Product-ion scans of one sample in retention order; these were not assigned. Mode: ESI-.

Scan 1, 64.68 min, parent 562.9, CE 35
strong (>30%): 516.3 544.8 183.1 518.4 553.9 494.8
medium (5-30%): 517.1 526.6 520.4 471.2

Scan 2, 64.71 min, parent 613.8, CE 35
strong (>30%): 595.1 566.9 545.9 604.2 569.9 595.9 599.0
medium (5-30%): 568.2 592.1 577.2

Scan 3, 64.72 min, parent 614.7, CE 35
strong (>30%): 568.0 589.9 570.1 596.7 596.1 604.9 578.1 569.4
medium (5-30%): 546.9 471.4

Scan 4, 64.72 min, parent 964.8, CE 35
strong (>30%): 845.6 955.9 941.7 812.5 950.3 694.8
medium (5-30%): 927.2 868.0 946.5 906.8

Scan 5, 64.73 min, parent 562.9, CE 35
strong (>30%): 545.0 516.9 543.9 510.6 554.1 402.1 547.1 519.1
medium (5-30%): 387.5 466.2

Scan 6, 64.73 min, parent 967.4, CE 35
strong (>30%): 948.3 807.2 831.3
medium (5-30%): 856.7 727.9 926.5 906.6

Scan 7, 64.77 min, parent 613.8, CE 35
strong (>30%): 517.3 567.7 504.9 465.4 568.7 366.3 483.2 570.1 595.1
medium (5-30%): 487.2

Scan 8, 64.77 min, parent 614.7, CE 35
strong (>30%): 596.5 568.9 605.8
medium (5-30%): 385.9 592.6 469.2 549.9 569.8 598.1 454.1

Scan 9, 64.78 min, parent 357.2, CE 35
strong (>30%): 339.3
medium (5-30%): 311.0 341.4 271.2 340.5 315.2 323.4
weak (<5%): 257.1 294.8 229.3

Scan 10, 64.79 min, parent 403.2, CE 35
strong (>30%): 385.2 357.2
medium (5-30%): 367.2 386.1 289.0 243.1 393.5 375.1 305.3 301.1

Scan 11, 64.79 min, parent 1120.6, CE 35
strong (>30%): 1075.8 1102.9 1028.5 1117.5
medium (5-30%): 1112.8 1045.5 1101.8

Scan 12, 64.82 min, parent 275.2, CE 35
strong (>30%): 257.3

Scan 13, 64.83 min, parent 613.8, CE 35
strong (>30%): 595.5 517.4 568.3 605.1 596.5 598.8
medium (5-30%): 371.2 497.2 341.4 408.6

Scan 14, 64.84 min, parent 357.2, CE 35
strong (>30%): 339.2
medium (5-30%): 341.4 310.9 323.4 321.2 312.2 313.4
weak (<5%): 285.3 213.1

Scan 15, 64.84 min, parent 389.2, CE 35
strong (>30%): 371.2
medium (5-30%): 353.3 343.1 289.3 345.3 320.8 259.1 373.4 317.3 215.1

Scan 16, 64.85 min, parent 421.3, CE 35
strong (>30%): 375.2 403.2 357.1 386.1
medium (5-30%): 325.1 299.4 393.4 376.9 323.3 385.1

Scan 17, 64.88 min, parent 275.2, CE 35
strong (>30%): 257.2

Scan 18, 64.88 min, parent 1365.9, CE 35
strong (>30%): 1290.2 1272.1
medium (5-30%): 1294.0 843.8 1206.1

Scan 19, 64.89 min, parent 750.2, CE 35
strong (>30%): 687.5 703.4 693.5 311.5 704.5 750.5 682.6 721.8 432.1
medium (5-30%): 674.0

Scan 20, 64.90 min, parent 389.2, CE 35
strong (>30%): 371.3 343.2
medium (5-30%): 380.9 261.2 353.2 362.3 257.2 327.3 219.1 311.3

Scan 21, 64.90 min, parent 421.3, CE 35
strong (>30%): 357.3 403.2 375.1 341.4 325.4 384.9 386.5
medium (5-30%): 339.2 363.2 402.5

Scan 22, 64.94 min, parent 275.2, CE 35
strong (>30%): 257.2

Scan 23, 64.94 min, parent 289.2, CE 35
strong (>30%): 271.2
medium (5-30%): 273.3

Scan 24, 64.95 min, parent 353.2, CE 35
strong (>30%): 335.3
medium (5-30%): 337.3 317.1 309.3
weak (<5%): 259.3 310.0 257.2 279.1

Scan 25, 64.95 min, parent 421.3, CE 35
strong (>30%): 357.2 403.4 375.3 339.5 376.9 325.1 343.5 341.5
medium (5-30%): 412.3 323.4

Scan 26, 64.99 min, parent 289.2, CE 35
strong (>30%): 271.2

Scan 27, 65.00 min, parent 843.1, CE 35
strong (>30%): 804.0 583.2 824.2 689.0 747.7 716.2
medium (5-30%): 774.8 797.3 456.5 672.9

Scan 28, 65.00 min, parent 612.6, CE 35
strong (>30%): 595.0 593.7 510.9 566.9 567.8 315.4 573.6
medium (5-30%): 562.6 304.0 510.0

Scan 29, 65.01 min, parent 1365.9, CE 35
strong (>30%): 1106.2

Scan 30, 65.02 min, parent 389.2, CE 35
strong (>30%): 371.1 343.2
medium (5-30%): 353.3 345.4 187.1 293.0 320.7 291.1 358.8 290.2

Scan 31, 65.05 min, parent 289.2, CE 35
strong (>30%): 271.2
medium (5-30%): 273.3

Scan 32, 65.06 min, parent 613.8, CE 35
strong (>30%): 596.3 595.1 545.2 432.0 604.7
medium (5-30%): 567.4 407.1 454.1 568.1 550.4

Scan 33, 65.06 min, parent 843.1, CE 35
strong (>30%): 747.2 819.6 758.9 825.4 695.0 780.5 730.0 779.8
medium (5-30%): 824.6 496.3

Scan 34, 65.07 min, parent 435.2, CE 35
strong (>30%): 417.5 391.2 389.1 416.7
medium (5-30%): 413.3 400.0 164.9 353.4 373.2 227.2

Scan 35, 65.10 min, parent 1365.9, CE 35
strong (>30%): 1347.9 1171.3 1337.4 1308.9
medium (5-30%): 1106.1

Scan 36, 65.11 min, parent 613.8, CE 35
strong (>30%): 604.4 567.1 590.2 551.4 595.2 578.3
medium (5-30%): 329.3 557.4 517.5 533.4

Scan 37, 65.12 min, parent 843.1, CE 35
strong (>30%): 795.8 811.8 825.8 667.7 806.2 798.7 797.5 423.4 714.2 838.7

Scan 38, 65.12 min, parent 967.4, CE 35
strong (>30%): 807.1 920.7 893.1 951.4 949.3
medium (5-30%): 879.4 857.3 788.2 825.2

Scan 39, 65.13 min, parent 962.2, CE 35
strong (>30%): 858.2 567.4 843.6 944.5
medium (5-30%): 757.2 664.9 903.4 957.4 945.1 956.4

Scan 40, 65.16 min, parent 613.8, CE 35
strong (>30%): 545.4 596.5 540.5 578.4 595.2 568.4 257.3 569.4 551.0 570.6

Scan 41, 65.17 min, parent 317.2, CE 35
strong (>30%): 299.3

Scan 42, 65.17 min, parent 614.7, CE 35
strong (>30%): 569.2 597.6 538.7
medium (5-30%): 570.3 568.0 553.1 601.4 571.6 369.8 550.8

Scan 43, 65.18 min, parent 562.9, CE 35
strong (>30%): 516.2 553.6 509.7 501.2 520.3 489.3 544.3
medium (5-30%): 544.9 546.7 532.1

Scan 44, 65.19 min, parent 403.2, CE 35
strong (>30%): 357.1 385.0
medium (5-30%): 367.1 261.1 385.7 368.0 317.1 289.5 339.4 315.4

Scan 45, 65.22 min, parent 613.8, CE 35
strong (>30%): 595.7 577.4 518.5 367.2 567.0 613.9 533.1
medium (5-30%): 568.1 569.1 594.8

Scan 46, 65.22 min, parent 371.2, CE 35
strong (>30%): 353.2
medium (5-30%): 327.2 355.0 335.4
weak (<5%): 285.1 309.2 265.3

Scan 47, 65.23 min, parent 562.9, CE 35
strong (>30%): 517.3 545.5 544.5 394.0 447.0 516.3
medium (5-30%): 500.5 233.0 435.6 495.0

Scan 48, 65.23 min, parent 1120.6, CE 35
strong (>30%): 1105.3 1076.1

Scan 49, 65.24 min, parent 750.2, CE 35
strong (>30%): 703.7 733.3 683.0 704.6 732.2 749.8 672.0 703.1
medium (5-30%): 714.4 712.2

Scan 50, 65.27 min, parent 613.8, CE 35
strong (>30%): 595.1
medium (5-30%): 545.3 368.0 567.5 591.0 570.4 269.2 596.5 518.1 302.4

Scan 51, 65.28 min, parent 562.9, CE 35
strong (>30%): 516.4 518.9 545.4 544.6 347.1 517.3
medium (5-30%): 482.1 527.2 525.7 507.4

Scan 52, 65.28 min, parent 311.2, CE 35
strong (>30%): 182.9 293.2 267.0 184.0
medium (5-30%): 197.0 311.4 249.1 265.0 211.4 215.2

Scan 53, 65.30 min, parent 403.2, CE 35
strong (>30%): 385.1 357.1 359.0
medium (5-30%): 307.2 367.1 341.2 289.3 320.9 365.1 301.3

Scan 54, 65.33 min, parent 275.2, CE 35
strong (>30%): 257.2

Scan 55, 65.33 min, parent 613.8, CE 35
strong (>30%): 595.0 604.4 567.2 505.2 518.3 586.1 313.0
medium (5-30%): 596.5 487.1 569.5

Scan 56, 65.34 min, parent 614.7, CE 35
strong (>30%): 596.2 567.9 569.0 548.0 615.1 596.9 526.4 605.3
medium (5-30%): 546.0 592.1

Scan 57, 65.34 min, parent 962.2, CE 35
strong (>30%): 944.5 962.5 852.7
medium (5-30%): 925.8 860.0 918.9 847.3 916.1

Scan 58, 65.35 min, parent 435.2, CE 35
strong (>30%): 389.1 417.1 371.2 304.9 391.3 403.1
medium (5-30%): 369.4 400.0 314.0 353.2

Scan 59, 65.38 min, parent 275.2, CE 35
strong (>30%): 257.1

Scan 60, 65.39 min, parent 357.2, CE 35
strong (>30%): 339.2
medium (5-30%): 341.0 311.0 313.1 271.1

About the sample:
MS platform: LTQ-FT (Thermo Fisher Scientific)
Sample: blank injection
Title: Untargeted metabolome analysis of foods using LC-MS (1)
